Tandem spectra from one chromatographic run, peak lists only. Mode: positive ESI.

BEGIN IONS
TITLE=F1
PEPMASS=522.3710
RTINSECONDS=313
522.3755 100
504.3482 2
339.2794 2
236.1322 15
185.0550 3
184.0519 48
144.0762 4
124.9717 3
104.0759 11
100.0802 2
86.0625 3
END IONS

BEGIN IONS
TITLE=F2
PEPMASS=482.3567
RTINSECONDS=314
482.3567 55
393.2867 4
185.0529 4
184.0520 92
166.0396 3
124.9715 28
105.0799 7
104.0759 100
86.0629 15
END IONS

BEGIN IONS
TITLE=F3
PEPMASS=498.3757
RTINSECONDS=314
498.3761 100
481.3657 2
480.3651 5
337.2603 1
237.1349 3
236.1331 31
184.0507 3
162.0879 1
144.0767 4
104.0751 1
100.0811 1
95.0530 1
END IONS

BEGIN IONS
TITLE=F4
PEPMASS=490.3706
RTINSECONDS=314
490.3701 100
488.3568 6
475.2757 5
423.1815 3
401.2238 2
401.1639 4
397.0898 2
340.2807 8
339.2787 31
265.2387 5
247.2257 3
193.9613 2
191.1580 2
178.0871 12
165.1389 2
154.9854 37
137.1150 2
135.0916 5
132.0747 27
123.0901 3
109.0730 6
105.0788 6
104.0758 64
98.9524 10
93.0374 3
83.0512 2
81.0337 3
END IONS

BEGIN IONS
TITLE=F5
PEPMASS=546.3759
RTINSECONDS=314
546.3768 100
544.3764 4
544.3312 4
494.2305 2
493.2206 11
486.2634 9
485.2589 36
476.2109 8
475.2080 76
458.2876 3
457.7043 3
457.2870 7
457.1938 23
441.2934 6
357.2190 4
343.0807 4
339.2803 7
339.2092 5
321.2032 3
246.9722 4
237.1342 3
236.1313 15
228.9607 7
210.9488 9
192.9372 5
190.9397 3
184.0524 5
172.9302 3
154.9170 4
146.9555 9
144.0772 7
136.9036 3
104.0760 15
86.0624 4
END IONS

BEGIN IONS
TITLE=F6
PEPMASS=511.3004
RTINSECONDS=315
340.2828 21
339.2792 100
265.2382 4
184.0520 5
172.9978 7
154.9860 13
135.0893 4
98.9522 7
95.0532 4
END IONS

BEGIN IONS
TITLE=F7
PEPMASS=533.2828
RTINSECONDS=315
533.2818 100
515.2720 6
460.2410 3
459.2422 12
442.2374 7
441.2315 19
379.2734 6
340.2823 17
339.2788 59
269.0244 18
195.9876 6
194.9825 92
176.9696 45
END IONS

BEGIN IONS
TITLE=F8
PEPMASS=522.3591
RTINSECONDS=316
520.3647 3
504.3416 6
236.1312 11
185.0549 7
184.0518 100
144.0754 6
144.0374 4
124.9709 5
104.0762 25
86.0637 4
END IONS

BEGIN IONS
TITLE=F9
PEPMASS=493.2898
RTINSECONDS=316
491.3710 65
491.2947 5
491.2326 4
490.3726 100
475.2727 5
381.1828 4
341.2869 4
340.2804 18
339.2778 85
327.2765 5
323.3048 6
322.2974 11
265.2358 14
259.0977 6
247.2243 5
236.1350 5
224.9225 4
184.0529 17
178.0855 4
175.0921 5
171.0421 6
155.9854 4
155.0424 5
154.9856 67
145.0795 4
135.0914 5
133.0778 4
132.0746 27
125.0659 6
123.0867 7
121.0729 9
104.0770 62
98.9532 20
95.0531 7
93.0364 4
67.0169 7
END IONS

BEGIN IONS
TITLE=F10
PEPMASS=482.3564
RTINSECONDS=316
482.3559 37
453.2926 6
393.0784 5
340.2786 6
339.2803 5
331.0808 5
327.2779 5
310.2978 6
277.9005 5
185.0556 7
184.0515 69
181.0019 5
172.0711 5
154.9866 5
129.0407 5
124.9712 22
104.0763 100
86.0628 9
END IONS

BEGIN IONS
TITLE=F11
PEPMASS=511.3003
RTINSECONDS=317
341.2870 3
340.2825 26
339.2791 100
265.2376 4
184.0520 12
172.9990 9
154.9866 14
135.0904 3
109.0718 4
98.9519 8
END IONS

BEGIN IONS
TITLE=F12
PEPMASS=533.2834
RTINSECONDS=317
533.2817 96
515.2722 4
459.2503 8
442.2420 5
441.2284 13
390.3065 7
389.2976 32
379.2718 7
355.0657 4
340.2822 13
339.2792 65
337.2698 3
285.0022 6
269.0235 14
247.2238 3
245.2072 4
233.1753 4
225.0223 6
223.0432 3
199.0874 4
195.9877 6
194.9824 100
177.0918 3
176.9707 51
165.1005 3
161.1057 3
151.0866 3
149.1066 5
145.0763 4
120.9362 4
97.0311 3
95.0518 5
93.0371 5
81.0355 8
END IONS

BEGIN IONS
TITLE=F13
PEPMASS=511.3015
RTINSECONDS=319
509.3120 4
492.3433 6
454.2816 11
453.2762 42
451.2128 4
409.2491 4
393.1844 3
378.2531 3
341.2993 4
340.2814 35
339.2792 100
331.2018 3
327.2843 6
265.2419 5
247.2246 4
207.0798 5
185.0564 9
184.0515 94
177.0637 4
172.9980 14
167.9578 5
166.0395 3
154.9854 4
135.0891 3
133.0741 5
124.9692 6
121.0696 4
111.0869 4
109.0719 5
104.0756 16
98.9533 14
81.0351 10
END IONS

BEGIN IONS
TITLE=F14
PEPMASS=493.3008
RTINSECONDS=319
491.3733 55
490.3696 100
132.0747 21
105.0792 5
104.0760 61
END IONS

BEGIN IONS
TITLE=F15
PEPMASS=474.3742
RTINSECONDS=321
474.3756 67
472.3564 4
457.3705 4
456.3643 10
237.1365 12
236.1320 100
144.0761 6
118.0233 5
104.0753 3
END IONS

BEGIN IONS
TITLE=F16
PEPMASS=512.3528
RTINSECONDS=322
510.3519 17
492.3389 6
454.2772 6
453.2763 18
340.2848 8
339.2788 18
327.2774 6
267.1778 22
266.1313 4
185.0548 6
184.0516 100
154.9860 4
124.9718 4
104.0756 27
86.0632 5
END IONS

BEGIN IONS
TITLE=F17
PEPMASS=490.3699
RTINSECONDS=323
490.3704 100
199.1873 3
133.0788 3
132.0741 20
105.0789 4
104.0761 66
END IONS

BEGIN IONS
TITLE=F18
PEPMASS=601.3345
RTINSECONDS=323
343.3015 3
342.2986 26
341.2950 100
261.0222 3
154.9855 16
END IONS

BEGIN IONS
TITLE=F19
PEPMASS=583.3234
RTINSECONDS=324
581.3668 13
581.2890 10
565.2559 6
558.0237 6
551.2534 6
549.2516 9
540.2684 20
539.2593 100
527.2953 9
522.2595 7
521.2598 13
521.2138 6
505.2575 19
504.2517 9
503.2517 6
496.2654 6
495.2703 9
494.2457 6
488.2147 6
477.2645 12
461.2283 7
429.3124 9
421.2661 8
342.2991 13
341.2972 47
317.0542 10
310.1498 6
289.1591 12
283.1514 10
273.1601 11
267.2513 8
184.0467 7
179.0464 5
154.9859 91
115.0561 7
98.9509 11
END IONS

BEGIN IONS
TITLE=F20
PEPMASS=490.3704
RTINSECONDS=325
490.3705 100
474.3889 2
252.1300 2
132.0749 20
105.0795 6
104.0758 71
END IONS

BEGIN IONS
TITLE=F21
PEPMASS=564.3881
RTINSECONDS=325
564.3884 100
561.1305 2
133.0762 2
132.0742 19
105.0794 2
104.0760 53
END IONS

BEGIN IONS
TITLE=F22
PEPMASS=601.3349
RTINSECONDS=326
580.4279 3
505.2268 5
433.1967 4
342.3011 23
341.2957 100
341.2337 5
261.0220 4
236.1328 3
172.9974 4
154.9850 11
145.0756 5
109.0703 5
105.0376 5
98.9527 6
END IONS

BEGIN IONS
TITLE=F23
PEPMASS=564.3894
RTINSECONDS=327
564.3891 100
562.4291 5
562.1290 20
561.4011 5
561.1251 21
507.2512 5
504.2056 5
499.2408 5
405.1221 5
372.1540 6
252.2533 5
186.9665 6
184.0531 8
132.0742 28
104.0756 76
86.0639 7
72.9910 9
END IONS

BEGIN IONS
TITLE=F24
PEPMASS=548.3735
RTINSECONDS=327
546.3783 11
530.3905 6
526.8895 6
505.1326 6
503.1844 7
462.8750 6
444.3062 8
367.1846 6
353.2945 10
289.1637 7
274.0639 7
259.0999 8
236.1329 20
223.0574 6
218.9718 6
194.9805 8
185.0556 12
184.0513 100
156.9935 6
148.9168 5
139.0929 6
124.9717 9
117.0401 7
104.0750 24
86.0631 6
END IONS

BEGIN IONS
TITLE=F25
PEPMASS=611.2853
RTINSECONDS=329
611.2854 100
595.2825 2
594.2686 1
593.2775 5
593.2281 2
579.2762 3
579.2263 2
568.2648 2
567.2739 3
566.2802 2
565.2695 4
561.2507 2
552.2700 4
551.2672 11
535.2664 2
534.2580 8
533.2521 11
525.2794 2
524.2734 6
523.2669 8
523.2202 2
522.2560 2
509.2457 1
495.2711 3
495.2310 2
492.2145 2
490.2221 1
478.2620 2
466.2346 2
371.0396 2
356.0583 2
355.0612 4
335.1221 2
284.9943 2
255.0905 3
184.0503 3
END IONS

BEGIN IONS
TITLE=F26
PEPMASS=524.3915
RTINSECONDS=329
524.3923 100
522.3734 2
507.3872 1
506.3799 3
451.2032 1
363.2789 1
354.2957 1
353.2933 3
343.1848 1
327.1079 1
288.9180 1
246.9729 1
237.1366 2
236.1329 15
218.1217 1
184.0520 1
182.9557 1
173.0260 1
164.9406 1
162.0912 1
144.0758 3
129.0248 1
121.0712 1
111.0850 1
109.0723 1
104.0771 1
100.0797 1
95.0531 1
93.0370 1
END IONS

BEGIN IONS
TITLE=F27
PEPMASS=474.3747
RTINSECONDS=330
474.3742 100
457.3677 3
456.3633 12
313.2633 3
237.1358 9
236.1324 78
144.0765 5
END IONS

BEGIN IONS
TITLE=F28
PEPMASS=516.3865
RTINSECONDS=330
516.3860 100
132.0748 17
105.0780 2
104.0759 49
END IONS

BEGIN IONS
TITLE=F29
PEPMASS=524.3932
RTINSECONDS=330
524.3921 100
522.3727 3
522.3029 4
521.2746 2
506.3846 3
479.1942 2
419.3047 4
403.0565 2
353.2929 9
353.2589 3
343.1811 3
341.2953 2
237.1355 5
236.1340 17
191.1599 3
184.0501 8
145.0788 3
81.0358 3
END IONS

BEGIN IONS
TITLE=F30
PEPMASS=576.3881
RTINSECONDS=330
576.3890 100
574.4095 3
574.2153 3
573.3340 2
546.2337 2
532.2811 3
531.2768 5
527.2139 3
516.3192 9
515.3138 18
490.0249 2
478.3160 2
464.1710 2
380.1512 2
373.2191 3
332.2071 2
331.2051 6
314.1997 3
311.0529 3
302.1305 2
301.1273 16
297.2311 2
293.0410 6
275.1352 3
275.0309 3
199.0057 6
176.9850 3
158.9725 9
129.0430 2
121.0359 2
104.0772 4
98.9428 3
93.0400 2
END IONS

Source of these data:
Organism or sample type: Rivulariaceae (cyanobacteria)
Instrument: maXis
Sample: method: C18 reversed phase LC-MS/MS, maXis Q-TOF, ESI
Project: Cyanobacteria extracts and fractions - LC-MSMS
